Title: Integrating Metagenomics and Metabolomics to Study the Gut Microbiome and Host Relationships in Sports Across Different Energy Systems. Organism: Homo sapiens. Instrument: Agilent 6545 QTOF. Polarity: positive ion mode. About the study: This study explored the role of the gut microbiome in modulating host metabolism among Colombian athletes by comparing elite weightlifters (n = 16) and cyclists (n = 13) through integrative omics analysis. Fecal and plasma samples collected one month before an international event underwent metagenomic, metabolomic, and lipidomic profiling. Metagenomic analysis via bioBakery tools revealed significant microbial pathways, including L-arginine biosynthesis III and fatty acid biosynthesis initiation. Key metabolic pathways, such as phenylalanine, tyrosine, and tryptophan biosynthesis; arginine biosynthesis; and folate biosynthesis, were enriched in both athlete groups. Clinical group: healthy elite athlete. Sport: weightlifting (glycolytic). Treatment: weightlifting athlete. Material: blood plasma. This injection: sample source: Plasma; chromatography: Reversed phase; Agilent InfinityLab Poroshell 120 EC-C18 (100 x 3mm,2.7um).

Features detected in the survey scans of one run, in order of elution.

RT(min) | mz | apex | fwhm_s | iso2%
11.72 | 581.296 | 1.2e3 | 7 | -
11.74 | 618.247 | 4.6e3 | 5 | -
11.74 | 634.292 | 4.4e3 | 5 | -
11.74 | 585.229 | 4.2e3 | 6 | 44
11.74 | 663.244 | 3.0e3 | 7 | -
11.74 | 601.244 | 2.9e3 | 5 | -
11.74 | 606.296 | 2.5e3 | 6 | -
11.74 | 643.188 | 2.3e3 | 4 | -
11.74 | 616.287 | 1.7e3 | 6 | -
11.74 | 748.544 | 1.5e3 | 7 | -
11.74 | 588.235 | 1.5e3 | 5 | -
11.74 | 121.029 | 1.2e3 | 17 | -
11.76 | 78.997 | 3.1e3 | 46 | -
11.76 | 653.215 | 3.1e3 | 5 | -
11.76 | 645.184 | 1.9e3 | 4 | -
11.76 | 93.956 | 1.3e3 | 19 | -
11.77 | 286.311 | 1.9e3 | 4 | -
11.77 | 704.517 | 1.9e3 | 8 | -
11.79 | 564.325 | 2.8e3 | 5 | -
11.79 | 119.087 | 1.8e3 | 17 | -
11.79 | 867.357 | 1.7e3 | 3 | -
11.79 | 614.249 | 1.7e3 | 5 | -
11.79 | 534.353 | 1.5e3 | 5 | -
11.81 | 528.308 | 5.1e3 | 4 | -
11.81 | 621.274 | 5.0e3 | 4 | -
11.81 | 611.245 | 3.1e3 | 5 | -
11.81 | 504.346 | 2.9e3 | 5 | -
11.81 | 644.263 | 2.8e3 | 5 | -
11.81 | 485.264 | 2.4e3 | 4 | -
11.81 | 660.490 | 2.4e3 | 8 | -
11.81 | 612.250 | 2.2e3 | 4 | -
11.81 | 660.307 | 1.9e3 | 5 | -
11.81 | 624.281 | 1.9e3 | 5 | -
11.81 | 605.278 | 1.8e3 | 4 | -
11.81 | 689.261 | 1.6e3 | 4 | -
11.81 | 604.271 | 1.5e3 | 4 | -
11.81 | 379.305 | 1.5e3 | 11 | -
11.81 | 632.311 | 1.4e3 | 5 | -
11.81 | 613.244 | 1.3e3 | 4 | -
11.81 | 669.199 | 1.2e3 | 5 | -
